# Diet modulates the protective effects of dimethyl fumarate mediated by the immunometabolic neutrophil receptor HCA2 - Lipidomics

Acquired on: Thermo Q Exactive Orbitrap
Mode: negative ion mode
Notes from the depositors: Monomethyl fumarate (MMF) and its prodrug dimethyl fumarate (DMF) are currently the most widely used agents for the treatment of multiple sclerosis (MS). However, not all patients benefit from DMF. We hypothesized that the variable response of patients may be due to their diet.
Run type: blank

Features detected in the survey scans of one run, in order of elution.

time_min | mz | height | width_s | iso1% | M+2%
33.71 | 1394.718 | 2.6e4 | 20 | - | -
33.71 | 855.617 | 2.2e4 | 91 | - | -
33.71 | 497.813 | 1.9e4 | 37 | - | -
33.71 | 511.804 | 1.7e4 | 8 | - | -
33.76 | 634.889 | 5.3e4 | 8 | - | -
33.76 | 702.877 | 4.1e4 | 9 | - | -
33.76 | 566.901 | 4.1e4 | 11 | - | -
33.76 | 770.865 | 3.0e4 | 27 | - | -
33.76 | 1042.808 | 2.2e4 | 17 | - | -
33.76 | 1124.766 | 1.9e4 | 11 | - | -
33.76 | 736.830 | 1.8e4 | 32 | - | -
33.78 | 1134.796 | 2.6e4 | 19 | - | -
33.78 | 1286.771 | 2.0e4 | 10 | - | -
33.78 | 435.895 | 1.7e4 | 20 | - | -
33.80 | 652.837 | 2.2e4 | 89 | - | -
33.80 | 1260.741 | 2.1e4 | 11 | - | -
33.80 | 750.845 | 2.0e4 | 19 | - | -
33.80 | 809.719 | 2.0e4 | 52 | - | -
33.80 | 1156.929 | 2.0e4 | 16 | - | -
33.82 | 901.852 | 3.1e4 | 28 | - | -
33.82 | 970.827 | 2.7e4 | 16 | - | -
33.82 | 1240.024 | 1.7e4 | 11 | - | -
33.85 | 894.843 | 3.3e4 | 41 | - | -
33.85 | 1070.797 | 2.8e4 | 21 | - | -
33.85 | 1212.992 | 2.6e4 | 11 | - | -
33.85 | 828.850 | 2.4e4 | 15 | - | -
33.85 | 767.869 | 2.3e4 | 19 | - | -
33.85 | 753.854 | 2.3e4 | 19 | - | -
33.85 | 701.445 | 2.2e4 | 27 | - | -
33.85 | 1030.819 | 2.1e4 | 8 | - | -
33.85 | 571.870 | 1.8e4 | 23 | - | -
33.87 | 928.680 | 2.4e4 | 28 | - | -
33.87 | 1044.753 | 2.4e4 | 92 | - | -
33.89 | 719.860 | 3.4e4 | 98 | - | -
33.89 | 1566.966 | 3.1e4 | 68 | - | -
33.89 | 1965.937 | 2.7e4 | 9 | - | -
33.89 | 1071.821 | 2.6e4 | 14 | - | -
33.89 | 757.543 | 2.3e4 | 16 | - | -
33.89 | 1766.952 | 2.3e4 | 20 | - | -
33.89 | 452.151 | 2.1e4 | 40 | - | -
33.91 | 1408.736 | 2.7e4 | 40 | - | -
33.91 | 473.091 | 2.1e4 | 18 | - | -
33.93 | 568.840 | 2.9e4 | 170 | - | -
33.93 | 1211.995 | 2.6e4 | 19 | - | -
33.93 | 1112.738 | 2.3e4 | 17 | - | -
33.93 | 639.340 | 2.2e4 | 30 | - | -
33.95 | 1332.716 | 2.2e4 | 12 | - | -
33.95 | 1334.143 | 2.1e4 | 13 | - | -
33.95 | 918.891 | 1.9e4 | 21 | - | -
33.97 | 760.779 | 3.0e4 | 203 | - | -
33.97 | 1196.738 | 2.3e4 | 27 | - | -
33.97 | 840.872 | 2.1e4 | 19 | - | -
33.97 | 718.764 | 1.8e4 | 12 | - | -
34.00 | 1137.928 | 3.2e4 | 67 | - | -
34.00 | 962.831 | 2.9e4 | 17 | - | -
34.00 | 1340.746 | 2.8e4 | 54 | - | -
34.00 | 604.919 | 2.6e4 | 93 | - | -
34.00 | 742.875 | 2.6e4 | 17 | - | -
34.00 | 900.648 | 2.3e4 | 14 | - | -
34.00 | 1108.894 | 2.3e4 | 41 | - | -
34.00 | 746.476 | 2.2e4 | 14 | - | -
34.00 | 1278.083 | 2.1e4 | 22 | - | -
34.00 | 1318.696 | 2.1e4 | 28 | - | -
34.00 | 1051.775 | 2.0e4 | 16 | - | -
34.00 | 297.153 | 2.0e4 | 136 | - | -
34.00 | 1268.054 | 2.0e4 | 14 | - | -
34.00 | 1093.786 | 2.0e4 | 8 | - | -
34.00 | 720.826 | 1.8e4 | 16 | - | -
34.00 | 663.421 | 1.7e4 | 8 | - | -
34.02 | 798.551 | 7.3e4 | 419 | - | -
34.02 | 924.787 | 2.5e4 | 93 | - | -
34.02 | 1206.770 | 2.4e4 | 14 | - | -
34.02 | 1305.113 | 2.2e4 | 17 | 113 | -
34.02 | 393.172 | 2.1e4 | 27 | - | -
34.02 | 1337.756 | 2.1e4 | 12 | - | -
34.02 | 804.818 | 2.0e4 | 26 | - | -
34.02 | 604.872 | 1.7e4 | 15 | - | -
34.04 | 1032.809 | 2.0e4 | 13 | - | -
34.06 | 964.825 | 3.0e4 | 32 | - | -
34.06 | 818.554 | 2.4e4 | 106 | - | -
34.06 | 760.862 | 2.2e4 | 29 | - | -
34.06 | 846.585 | 2.1e4 | 25 | - | -
34.06 | 873.620 | 2.1e4 | 52 | - | -
34.06 | 838.081 | 1.8e4 | 18 | - | -
34.06 | 516.861 | 1.7e4 | 5 | - | -
34.08 | 1666.961 | 2.4e4 | 17 | - | -
34.08 | 1218.785 | 2.1e4 | 7 | - | -
34.08 | 519.150 | 1.9e4 | 26 | - | -
34.08 | 685.866 | 1.7e4 | 10 | - | -
34.11 | 380.885 | 3.1e4 | 395 | - | -
34.11 | 1366.980 | 2.2e4 | 45 | - | -
34.11 | 492.916 | 1.8e4 | 28 | - | -
34.13 | 1042.806 | 3.0e4 | 13 | - | -
34.13 | 702.877 | 2.6e4 | 15 | - | -
34.15 | 502.845 | 3.9e4 | 212 | - | -
34.15 | 507.876 | 3.1e4 | 326 | - | -
34.15 | 964.743 | 2.0e4 | 9 | - | -
34.15 | 639.837 | 1.8e4 | 21 | - | -
34.18 | 662.418 | 3.7e4 | 69 | - | -
34.18 | 1128.749 | 2.7e4 | 8 | - | -
